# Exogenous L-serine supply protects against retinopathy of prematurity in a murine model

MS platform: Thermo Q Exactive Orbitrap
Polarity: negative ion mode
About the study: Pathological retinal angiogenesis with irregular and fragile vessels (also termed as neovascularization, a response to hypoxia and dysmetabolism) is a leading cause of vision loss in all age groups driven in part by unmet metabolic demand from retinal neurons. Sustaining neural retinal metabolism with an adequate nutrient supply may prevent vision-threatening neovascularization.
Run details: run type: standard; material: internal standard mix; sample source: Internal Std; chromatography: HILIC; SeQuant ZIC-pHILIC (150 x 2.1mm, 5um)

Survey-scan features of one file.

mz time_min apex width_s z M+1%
148.9718 8.02 8.2e3 82 - -
188.0201 8.02 7.6e3 76 - -
255.0735 8.02 6.5e3 11 - -
311.2946 8.02 6.1e3 53 - -
136.0998 8.04 2.9e4 12 - -
297.1973 8.04 2.1e4 12 - -
156.9502 8.04 9.7e3 72 - -
312.8981 8.04 9.3e3 59 - -
175.0419 8.04 6.2e3 51 - -
333.0509 8.06 1.0e4 15 - -
312.0684 8.06 8.3e3 15 - -
143.0348 8.11 1.1e4 7 - -
212.0567 8.11 7.6e3 18 - -
178.9824 8.13 2.7e4 166 - -
107.0154 8.13 1.5e4 39 - -
122.9662 8.13 1.0e4 27 - -
268.0943 8.13 6.9e3 32 - -
125.0706 8.13 6.8e3 45 - -
244.1193 8.13 6.1e3 25 - -
118.9926 8.16 1.2e4 25 - -
84.9500 8.16 7.8e3 34 - -
86.0316 8.16 7.6e3 83 - -
286.9111 8.18 7.0e3 15 - -
203.8331 8.20 3.3e4 40 - -
199.0364 8.20 3.1e4 12 - -
205.8314 8.20 3.1e4 27 - -
187.1075 8.20 1.6e4 130 - -
370.8678 8.20 1.5e4 40 - -
188.9380 8.20 1.4e4 23 - -
198.8637 8.20 1.4e4 35 - -
304.9269 8.20 1.3e4 38 - -
309.1521 8.20 8.1e3 29 - -
337.9052 8.20 7.1e3 26 - -
313.1744 8.20 7.0e3 41 - -
185.8670 8.20 6.7e3 25 - -
245.0421 8.20 6.7e3 20 - -
256.9601 8.22 3.2e4 62 - -
334.9376 8.22 1.2e4 47 - -
72.9919 8.22 9.5e3 35 - -
207.8287 8.22 9.2e3 37 - -
228.9307 8.22 8.7e3 26 - -
114.9005 8.22 7.8e3 51 - -
94.9626 8.25 3.6e4 45 - -
176.9279 8.25 1.7e4 72 - -
396.8642 8.25 6.5e3 45 - -
143.0350 8.27 1.7e4 16 - -
294.8873 8.27 1.2e4 63 - -
146.0458 8.27 7.8e3 14 - -
215.0675 8.27 7.7e3 18 - -
186.0660 8.27 7.6e3 25 - -
121.0199 8.27 6.4e3 18 - -
268.0942 8.27 6.2e3 15 - -
245.1145 8.27 6.2e3 18 - -
300.9033 8.27 6.2e3 20 - -
134.9718 8.29 3.3e4 82 - -
234.9313 8.29 1.7e4 66 - -
172.9986 8.29 1.5e4 29 - -
204.9121 8.29 1.3e4 55 - -
84.4580 8.29 8.5e3 31 - -
108.0443 8.29 8.1e3 33 - -
244.9048 8.29 7.5e3 22 - -
120.0428 8.29 7.5e3 16 - -
217.0720 8.29 6.8e3 11 - -
222.0773 8.29 6.6e3 20 - -
153.0656 8.29 6.2e3 19 - -
94.9628 8.31 3.2e4 7 - -
106.0204 8.31 2.5e4 8 - -
132.8665 8.31 2.0e4 40 - -
313.9300 8.31 1.4e4 67 - -
134.8634 8.31 1.1e4 38 - -
283.0302 8.31 9.9e3 45 - -
187.8652 8.31 6.6e3 26 - -
337.1834 8.31 6.4e3 60 - -
342.9968 8.31 6.2e3 45 - -
221.0295 8.34 2.9e4 129 - -
179.0560 8.34 2.0e4 11 - -
85.9984 8.34 1.3e4 138 - -
119.0349 8.34 1.1e4 23 - -
156.9393 8.34 1.0e4 22 - -
146.0459 8.34 9.7e3 26 - -
132.0190 8.34 8.9e3 18 - -
177.0405 8.34 8.3e3 18 - -
93.0445 8.34 8.2e3 29 - -
176.0928 8.34 7.2e3 22 - -
206.8361 8.34 6.3e3 22 - -
216.9207 8.36 9.1e3 16 - -
250.9054 8.36 8.3e3 64 - -
207.0287 8.36 7.3e3 15 - -
219.0875 8.36 6.6e3 48 - -
129.0180 8.38 1.8e4 15 - -
210.9126 8.38 1.7e4 75 - -
172.9156 8.38 1.6e4 22 - -
162.9587 8.38 1.3e4 53 - -
191.0184 8.38 1.2e4 16 - -
293.1785 8.38 6.9e3 35 - -
203.0813 8.38 6.2e3 10 - -
124.0060 8.41 2.2e4 55 - -
197.9926 8.41 2.0e4 150 - -
293.8902 8.41 1.9e4 150 - -
147.0299 8.41 1.3e4 18 - -
195.0663 8.41 1.1e4 16 - -
186.1122 8.41 1.1e4 18 - -
278.1150 8.41 7.4e3 10 - -
227.0346 8.41 7.3e3 77 - -
129.0444 8.41 6.8e3 14 - -
172.9973 8.43 1.4e4 75 - -
188.0929 8.43 1.1e4 14 - -
253.0833 8.43 6.8e3 19 - -
134.8648 8.43 6.7e3 37 - -
177.0956 8.45 8.2e3 8 - -
221.8061 8.47 6.7e3 48 - -
297.1974 8.50 1.0e4 9 - -
120.0189 8.52 3.6e4 7 - -
136.0998 8.54 1.6e4 12 - -
314.1505 8.56 1.2e4 12 - -
341.2055 8.56 6.2e3 34 - -
187.0962 8.59 3.6e4 11 - -
186.9321 8.59 2.3e4 11 - -
111.9362 8.59 1.9e4 12 - -
200.9106 8.59 1.3e4 12 - -
313.8097 8.59 1.3e4 11 - -
228.8701 8.59 1.1e4 10 - -
224.9294 8.59 7.5e3 10 - -
141.9363 8.59 7.4e3 11 - -
175.0234 8.59 6.2e3 12 - -
95.9748 8.59 6.1e3 35 - -
139.9368 8.61 2.8e4 11 - -
205.8660 8.61 2.8e4 12 - -
203.8677 8.61 2.7e4 16 - -
71.0126 8.61 2.4e4 10 - -
226.8720 8.61 1.6e4 11 - -
226.8750 8.61 1.6e4 11 - -
105.0181 8.61 9.9e3 15 - -
263.9981 8.61 8.5e3 8 - -
202.9061 8.61 7.8e3 7 - -
361.9838 8.61 7.7e3 7 - -
207.8640 8.61 7.1e3 16 - -
115.9383 8.61 6.3e3 29 - -
405.9990 8.63 1.2e4 12 - -
138.9396 8.63 1.1e4 10 - -
238.0388 8.63 7.2e3 10 - -
327.0185 8.63 7.0e3 8 - -
167.0197 8.66 8.2e3 12 - -
153.0529 8.68 2.2e4 12 - -
84.4583 8.68 7.6e3 51 - -
371.9857 8.68 6.9e3 5 - -
106.0034 8.68 6.3e3 19 - -
133.0128 8.68 6.2e3 11 - -
331.1035 8.70 3.2e4 11 - -
136.8615 8.70 2.2e4 5 - -
156.0520 8.70 2.0e4 12 - -
216.8292 8.70 1.7e4 8 - -
194.0488 8.70 1.6e4 14 - -
350.0037 8.70 1.2e4 14 - -
168.0037 8.70 6.8e3 8 - -
212.0150 8.74 3.6e4 8 - -
223.7973 8.74 2.8e4 36 - -
221.7994 8.74 2.5e4 46 - -
225.7948 8.74 2.1e4 30 - -
214.0120 8.74 1.2e4 10 - -
93.0446 8.74 8.5e3 16 - -
188.0928 8.74 6.7e3 22 - -
287.9106 8.77 2.2e4 16 - -
268.9005 8.77 1.2e4 16 - -
295.0246 8.77 8.2e3 14 - -
226.8002 8.77 7.9e3 22 - -
319.0068 8.79 2.2e4 14 - -
137.0343 8.79 2.1e4 14 - -
364.8884 8.79 1.7e4 18 - -
224.8024 8.79 1.4e4 30 - -
243.0264 8.79 1.4e4 11 - -
173.0028 8.79 1.2e4 12 - -
130.9560 8.79 1.1e4 11 - -
251.9802 8.79 1.0e4 15 - -
280.9368 8.79 1.0e4 12 - -
289.9077 8.79 8.9e3 14 - -
152.9379 8.79 8.4e3 12 - -
270.8975 8.79 8.0e3 12 - -
173.8278 8.81 3.8e4 12 - -
241.0294 8.81 3.4e4 12 - -
220.9698 8.81 2.9e4 14 - -
293.0277 8.81 2.0e4 16 - -
212.9272 8.81 1.9e4 14 - -
258.9202 8.81 1.9e4 12 - -
138.8588 8.81 1.9e4 14 - -
98.9656 8.81 1.7e4 10 - -
276.9308 8.81 1.3e4 11 - -
222.9669 8.81 1.2e4 11 - -
255.8211 8.81 1.1e4 8 - -
197.8066 8.81 1.1e4 6 - -
257.8182 8.81 1.1e4 8 - -
361.0538 8.81 1.1e4 10 - -
321.0039 8.81 8.0e3 12 - -
300.9672 8.81 7.0e3 8 - -
257.9237 8.81 7.0e3 11 - -
163.0235 8.81 6.9e3 58 - -
312.9073 8.84 2.2e4 8 1 24
330.9180 8.84 2.0e4 8 1 29
193.0130 8.84 9.3e3 12 - -
215.0316 8.84 8.9e3 14 - -
